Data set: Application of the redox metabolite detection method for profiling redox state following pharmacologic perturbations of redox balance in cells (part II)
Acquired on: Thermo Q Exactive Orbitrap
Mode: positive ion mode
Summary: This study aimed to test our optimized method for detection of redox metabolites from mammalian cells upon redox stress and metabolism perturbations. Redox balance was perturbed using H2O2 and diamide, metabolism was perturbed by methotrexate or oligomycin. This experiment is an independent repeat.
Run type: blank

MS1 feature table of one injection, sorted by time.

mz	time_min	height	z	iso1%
127.075	0.14	3.4e4	-	-
294.226	0.19	3.7e4	-	-
150.026	0.21	4.1e4	-	-
183.101	0.21	3.9e4	-	-
116.053	0.21	3.6e4	-	-
445.119	0.21	3.0e4	-	-
266.196	0.24	3.6e4	-	-
138.055	0.24	3.5e4	-	-
159.157	0.26	3.6e4	-	-
336.310	0.26	3.5e4	-	-
432.279	0.26	3.3e4	-	-
152.118	0.29	2.6e4	-	-
217.107	0.31	3.7e4	-	-
322.258	0.36	4.0e4	-	-
290.883	0.36	3.3e4	-	-
380.336	0.41	3.2e4	-	-
310.309	0.41	3.0e4	-	-
374.289	0.41	3.0e4	-	-
118.068	0.41	2.9e4	-	-
424.362	0.44	3.8e4	-	-
489.360	0.44	3.8e4	-	-
170.128	0.44	3.1e4	-	-
237.169	0.46	4.2e4	-	-
560.414	0.46	3.2e4	-	-
79.021	0.49	4.0e4	-	-
289.273	0.49	3.8e4	-	-
475.381	0.51	3.7e4	-	-
313.230	0.51	3.7e4	-	-
445.119	0.51	3.7e4	-	-
386.264	0.51	3.4e4	-	-
262.165	0.51	3.2e4	-	-
174.992	0.54	4.0e4	-	-
157.122	0.54	3.8e4	-	-
402.093	0.54	3.4e4	-	-
294.227	0.54	3.0e4	-	-
212.084	0.56	4.1e4	-	-
130.122	0.56	3.0e4	-	-
684.574	0.59	4.1e4	-	-
183.138	0.59	3.7e4	-	-
249.205	0.59	3.7e4	-	-
240.084	0.59	3.4e4	-	-
428.336	0.59	3.2e4	-	-
246.242	0.59	3.1e4	-	-
182.190	0.61	3.5e4	-	-
405.052	0.61	3.4e4	-	-
112.076	0.61	3.4e4	-	-
185.153	0.61	3.3e4	-	-
115.964	0.64	4.2e4	-	-
88.112	0.64	3.7e4	-	-
186.185	0.64	3.5e4	-	-
166.107	0.64	3.1e4	-	-
280.162	0.66	4.0e4	-	-
213.185	0.66	3.6e4	-	-
290.883	0.66	3.6e4	-	-
84.044	0.66	3.5e4	-	-
226.904	0.66	2.8e4	-	-
103.955	0.69	3.7e4	-	-
251.070	0.69	3.0e4	-	-
226.097	0.71	3.8e4	-	-
402.014	0.71	3.4e4	-	-
169.086	0.71	2.8e4	-	-
752.512	0.74	4.1e4	-	-
709.513	0.74	3.5e4	-	-
483.274	0.74	3.3e4	-	-
74.107	0.76	4.1e4	-	-
172.097	0.76	4.0e4	-	-
306.299	0.76	3.6e4	-	-
279.093	0.76	3.6e4	-	-
195.088	0.76	3.2e4	-	-
170.117	0.79	3.9e4	-	-
115.075	0.79	3.6e4	-	-
433.254	0.79	3.4e4	-	-
156.138	0.81	4.1e4	-	-
310.309	0.81	4.0e4	-	-
107.070	0.81	3.9e4	-	-
359.236	0.81	3.4e4	-	-
127.112	0.81	3.3e4	-	-
138.091	0.81	2.9e4	-	-
253.190	0.81	2.9e4	-	-
162.127	0.81	2.9e4	-	-
322.294	0.84	4.0e4	-	-
678.475	0.84	3.6e4	-	-
112.112	0.84	3.3e4	-	-
184.133	0.84	2.5e4	-	-
365.206	0.86	4.1e4	-	-
130.154	0.86	4.0e4	-	-
166.134	0.86	3.7e4	-	-
367.295	0.86	3.5e4	-	-
191.127	0.86	3.3e4	-	-
128.143	0.89	4.0e4	-	-
621.438	0.89	3.8e4	-	-
111.117	0.89	3.4e4	-	-
279.231	0.89	2.8e4	-	-
405.052	0.89	2.5e4	-	-
115.095	0.91	3.7e4	-	-
223.063	0.91	3.6e4	-	-
229.199	0.91	3.4e4	-	-
344.315	0.91	3.4e4	-	-
589.504	0.94	4.1e4	-	-
152.118	0.94	3.8e4	-	-
458.346	0.94	3.8e4	-	-
130.164	0.94	3.6e4	-	-
301.284	0.94	3.4e4	-	-
306.180	0.94	3.4e4	-	-
685.201	0.94	3.4e4	-	-
322.258	0.94	2.9e4	-	-
183.138	0.94	2.4e4	-	-
159.157	0.96	3.4e4	-	-
278.202	0.96	3.1e4	-	-
388.253	0.99	3.9e4	-	-
84.044	0.99	2.8e4	-	-
168.977	1.01	2.7e4	-	-
139.106	1.05	3.6e4	-	-
758.217	1.05	3.6e4	-	-
280.104	1.05	3.3e4	-	-
115.075	1.05	3.2e4	-	-
324.806	1.09	3.9e4	-	-
461.272	1.09	3.1e4	-	-
136.112	1.12	3.1e4	-	-
168.123	1.16	3.5e4	-	-
196.126	1.16	3.1e4	-	-
173.128	1.19	3.2e4	-	-
135.080	1.23	3.5e4	-	-
252.025	1.23	2.7e4	-	-
365.206	1.27	3.5e4	-	-
165.138	1.30	3.3e4	-	-
136.076	1.30	3.3e4	-	-
237.169	1.30	3.1e4	-	-
125.096	1.34	3.8e4	-	-
196.126	1.34	3.7e4	-	-
178.035	1.34	3.0e4	-	-
306.299	1.34	2.7e4	-	-
214.180	1.38	4.2e4	-	-
238.180	1.38	4.1e4	-	-
256.263	1.38	3.7e4	-	-
478.388	1.38	3.6e4	-	-
160.152	1.38	3.4e4	-	-
229.199	1.38	3.4e4	-	-
183.101	1.38	3.3e4	-	-
213.215	1.38	2.9e4	-	-
215.157	1.41	3.9e4	-	-
247.884	1.41	3.1e4	-	-
304.175	1.45	3.7e4	-	-
612.179	1.45	3.1e4	-	-
274.273	1.45	2.4e4	-	-
206.066	1.49	4.0e4	-	-
161.165	1.49	3.1e4	-	-
198.185	1.49	3.0e4	-	-
308.206	1.49	2.6e4	-	-
262.179	1.52	3.8e4	-	-
153.091	1.56	4.1e4	-	-
459.361	1.56	4.0e4	-	-
139.106	1.56	3.9e4	-	-
168.138	1.56	3.4e4	-	-
175.119	1.59	4.0e4	-	-
352.320	1.59	3.8e4	-	-
182.190	1.59	3.7e4	-	-
458.346	1.59	3.7e4	-	-
229.190	1.59	3.5e4	-	-
161.107	1.63	4.0e4	-	-
180.102	1.63	3.9e4	-	-
319.894	1.63	3.6e4	-	-
310.310	1.63	3.3e4	-	-
268.103	1.67	4.1e4	-	-
355.069	1.67	4.0e4	-	-
256.058	1.67	3.8e4	-	-
135.080	1.67	3.5e4	-	-
177.054	1.67	3.3e4	-	-
710.590	1.74	4.1e4	-	-
340.881	1.74	4.1e4	-	-
685.201	1.74	3.9e4	-	-
322.258	1.78	4.2e4	-	-
98.984	1.78	4.0e4	-	-
432.237	1.78	3.6e4	-	-
112.112	1.78	3.6e4	-	-
577.412	1.78	3.4e4	-	-
70.065	1.78	3.3e4	-	-
73.065	1.78	3.2e4	-	-
437.344	1.78	2.8e4	-	-
174.992	1.81	4.1e4	-	-
288.252	1.81	3.1e4	-	-
357.146	1.85	4.2e4	-	-
340.283	1.85	4.1e4	-	-
178.035	1.85	3.9e4	-	-
304.299	1.85	3.7e4	-	-
233.174	1.85	3.6e4	-	-
107.070	1.85	3.5e4	-	-
126.128	1.85	2.9e4	-	-
249.205	1.89	3.3e4	-	-
709.513	1.89	3.0e4	-	-
352.320	1.92	4.1e4	-	-
286.201	1.92	3.8e4	-	-
181.122	1.92	3.6e4	-	-
165.138	1.92	2.9e4	-	-
212.084	2.03	4.2e4	-	-
202.921	2.03	4.2e4	-	-
213.196	2.03	4.1e4	-	-
150.026	2.03	4.0e4	-	-
197.153	2.03	4.0e4	-	-
153.050	2.03	3.7e4	-	-
